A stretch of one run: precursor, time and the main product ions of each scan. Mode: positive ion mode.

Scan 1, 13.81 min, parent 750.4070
M/Z;RelativeIntensity
331.1469;0.04
693.3490;0.16
695.3469;0.08
696.3359;0.04
709.3797;1.00
709.4530;0.04
710.3849;0.48
711.3865;0.56
712.3831;0.21
713.4055;0.05

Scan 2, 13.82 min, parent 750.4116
M/Z;RelativeIntensity
317.0375;0.04
487.1801;0.04
693.3525;0.07
694.3557;0.05
695.3488;0.06
709.3809;1.00
710.3881;0.40
711.3804;0.52
712.3841;0.15
713.3808;0.06

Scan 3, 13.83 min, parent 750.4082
M/Z;RelativeIntensity
170.0290;0.03
219.0898;0.06
315.0577;0.07
473.1362;0.04
693.3494;0.09
694.3592;0.05
709.3833;1.00
710.3920;0.44
711.3804;0.38
712.3841;0.27

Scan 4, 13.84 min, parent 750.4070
M/Z;RelativeIntensity
387.2061;0.03
693.3524;0.10
696.3515;0.04
709.3820;1.00
709.4724;0.04
710.3846;0.49
711.3035;0.05
711.3799;0.38
712.3848;0.15
713.3837;0.06

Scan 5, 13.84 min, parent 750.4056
M/Z;RelativeIntensity
219.0918;0.05
331.1480;0.05
473.1517;0.09
693.3422;0.10
693.3942;0.05
696.3490;0.06
709.3823;1.00
710.3832;0.53
711.3839;0.47
712.3837;0.15

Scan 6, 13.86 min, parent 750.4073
M/Z;RelativeIntensity
333.0646;0.03
335.0676;0.03
487.1973;0.04
576.9445;0.04
693.3509;0.11
709.3837;1.00
710.3882;0.37
711.3844;0.35
712.3784;0.21
713.4043;0.03

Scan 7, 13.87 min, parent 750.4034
M/Z;RelativeIntensity
219.0921;0.04
271.0808;0.07
331.1480;0.05
693.3547;0.09
694.3549;0.06
695.3439;0.05
709.3820;1.00
710.3845;0.25
711.3838;0.44
712.3804;0.11

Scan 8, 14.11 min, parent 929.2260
M/Z;RelativeIntensity
285.0081;0.28
355.0665;0.13
359.0308;0.13
361.0252;0.12
371.0995;0.36
372.1059;0.15
430.0947;0.14
431.0892;0.13
445.1206;0.11
929.2227;1.00

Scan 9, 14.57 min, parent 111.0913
M/Z;RelativeIntensity
100.9500;0.05
111.0918;1.00

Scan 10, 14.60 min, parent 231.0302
M/Z;RelativeIntensity
148.9767;0.62
150.9730;0.09
158.9720;0.05
171.9559;0.07
171.9911;1.00
173.9910;0.24
190.0042;0.09
191.0194;0.10
213.1127;0.07
231.0309;0.22

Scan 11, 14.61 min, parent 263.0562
M/Z;RelativeIntensity
121.9667;0.47
123.9697;0.13
139.9736;0.16
144.9798;0.57
146.9772;0.29
181.0031;1.00
183.0027;0.20
190.9979;0.14
204.0174;0.51
206.0189;0.34

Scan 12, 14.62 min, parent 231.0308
M/Z;RelativeIntensity
124.0704;0.06
148.9762;1.00
149.9878;0.06
158.9763;0.10
171.8598;0.07
171.9927;0.91
173.9936;0.26
181.0077;0.06
191.0245;0.08
231.0300;0.08

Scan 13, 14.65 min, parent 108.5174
M/Z;RelativeIntensity
79.9988;0.11
89.0089;0.08
91.9407;0.06
97.0094;0.10
98.0136;1.00
98.1265;0.04
98.9544;0.06

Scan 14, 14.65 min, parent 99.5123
M/Z;RelativeIntensity
87.0091;0.03
88.0044;0.42
89.0023;0.13
96.0099;0.03
97.0095;1.00
98.0076;0.29

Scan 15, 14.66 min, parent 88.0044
M/Z;RelativeIntensity
86.5062;1.00
88.0070;0.22

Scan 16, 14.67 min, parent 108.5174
M/Z;RelativeIntensity
80.9308;0.13
87.0035;0.19
89.0070;0.19
96.0114;0.15
97.0098;0.31
97.0817;0.11
98.0133;1.00
98.9420;0.20
106.0120;0.10
106.0262;0.12

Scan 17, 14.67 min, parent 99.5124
M/Z;RelativeIntensity
74.9375;0.05
78.9999;0.03
88.0044;0.46
89.0020;0.11
97.0097;1.00
98.0073;0.23

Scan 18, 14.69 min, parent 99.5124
M/Z;RelativeIntensity
74.9366;0.07
78.9980;0.17
79.9943;0.04
87.0033;0.12
88.0046;0.83
89.0027;0.14
96.0095;0.27
97.0092;1.00
97.0293;0.14
98.0071;0.49

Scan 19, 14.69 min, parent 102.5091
M/Z;RelativeIntensity
74.9263;0.09
79.0171;0.25
88.0228;0.86
90.0002;0.16
91.0013;1.00
92.0005;0.20
97.0289;0.49
99.0056;0.25
100.0049;0.22
100.9954;0.10

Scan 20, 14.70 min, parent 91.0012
M/Z;RelativeIntensity
78.0010;0.04
78.9995;0.19
79.0186;0.13
83.9988;0.04
84.9471;0.04
87.0060;0.08
88.0034;1.00
88.0229;0.23
89.0015;0.24
89.0243;0.05

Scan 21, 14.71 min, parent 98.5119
M/Z;RelativeIntensity
74.9371;0.06
77.9976;0.09
79.0011;0.04
81.9362;0.03
82.9979;0.03
87.0049;1.00
88.0043;0.07
89.0031;0.04
96.0089;0.86
97.0100;0.60

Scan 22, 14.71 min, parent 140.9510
M/Z;RelativeIntensity
90.9459;0.05
97.9647;0.05
98.0719;0.05
98.9744;0.20
102.9698;0.04
113.9653;0.09
118.9557;0.05
130.9614;0.08
134.9978;0.14
140.9518;1.00

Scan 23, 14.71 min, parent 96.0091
M/Z;RelativeIntensity
81.0351;0.15
84.0008;0.21
87.0051;0.23
92.0009;0.11
92.9980;1.00

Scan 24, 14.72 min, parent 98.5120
M/Z;RelativeIntensity
86.0079;0.06
86.9788;0.03
87.0042;0.94
88.0049;0.13
88.0236;0.03
90.9548;0.03
95.0112;0.12
96.0091;1.00
96.0620;0.03
97.0100;0.25

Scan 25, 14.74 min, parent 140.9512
M/Z;RelativeIntensity
98.9752;0.04
107.9486;0.05
116.9868;0.13
117.9344;0.05
126.0421;0.04
131.9483;0.06
132.9571;0.04
134.9981;0.08
138.0609;0.03
140.9507;1.00

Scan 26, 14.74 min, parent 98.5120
M/Z;RelativeIntensity
77.0045;0.03
77.9993;0.12
86.0079;0.09
87.0038;1.00
88.0056;0.09
90.0115;0.03
90.9477;0.03
95.0138;0.04
96.0093;0.84
97.0102;0.22

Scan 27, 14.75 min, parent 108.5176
M/Z;RelativeIntensity
77.9974;0.08
86.0062;0.20
87.0047;1.00
95.0119;0.05
96.0089;0.65
97.0096;0.03
97.0266;0.05
98.0144;0.04
99.9477;0.06
105.0127;0.15

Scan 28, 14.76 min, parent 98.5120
M/Z;RelativeIntensity
77.9984;0.11
86.0065;0.04
87.0041;1.00
88.0042;0.06
88.0231;0.05
89.0031;0.03
89.9667;0.03
95.0095;0.03
96.0089;0.84
97.0088;0.14

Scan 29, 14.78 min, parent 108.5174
M/Z;RelativeIntensity
78.0003;0.10
84.0082;0.04
86.0056;0.10
87.0040;1.00
95.0117;0.10
96.0090;0.42
97.9556;0.05
99.0136;0.07
105.0109;0.10
106.0339;0.13

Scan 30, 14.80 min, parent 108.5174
M/Z;RelativeIntensity
78.0008;0.16
86.0086;0.18
87.0035;1.00
95.0117;0.17
96.0092;0.86
97.0294;0.17
98.0124;0.09
104.0175;0.10
105.0159;0.25
106.0337;0.16

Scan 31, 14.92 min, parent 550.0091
M/Z;RelativeIntensity
115.9582;0.19
133.9711;0.39
247.9319;0.17
250.9125;0.14
525.9951;0.28
526.9921;1.00
527.4919;0.53
527.9913;0.31
536.9995;0.17
537.9942;0.15

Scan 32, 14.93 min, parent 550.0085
M/Z;RelativeIntensity
113.9620;0.12
115.9601;0.20
183.9647;0.11
238.0154;0.11
452.9284;0.12
519.0160;0.13
525.9993;0.35
526.4970;0.11
526.9907;1.00
527.4960;0.16

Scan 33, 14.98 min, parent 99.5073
M/Z;RelativeIntensity
77.9987;0.12
78.9976;0.02
82.0509;0.02
86.0085;0.07
87.0046;1.00
88.0077;0.04
90.9483;0.28
95.0134;0.05
96.0102;0.43
97.0079;0.12

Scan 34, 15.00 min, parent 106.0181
M/Z;RelativeIntensity
82.9982;0.10
86.0077;0.17
87.0041;1.00
88.9329;0.08
90.9451;0.14
91.0044;0.07
96.0099;0.65
97.0087;0.18
99.9491;0.22
100.9457;0.13

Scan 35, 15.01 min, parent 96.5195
M/Z;RelativeIntensity
77.9992;0.35
86.0075;0.17
87.0049;1.00
90.9209;0.07
90.9447;0.09

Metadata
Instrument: maXis 4G
Run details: run type: blank
Data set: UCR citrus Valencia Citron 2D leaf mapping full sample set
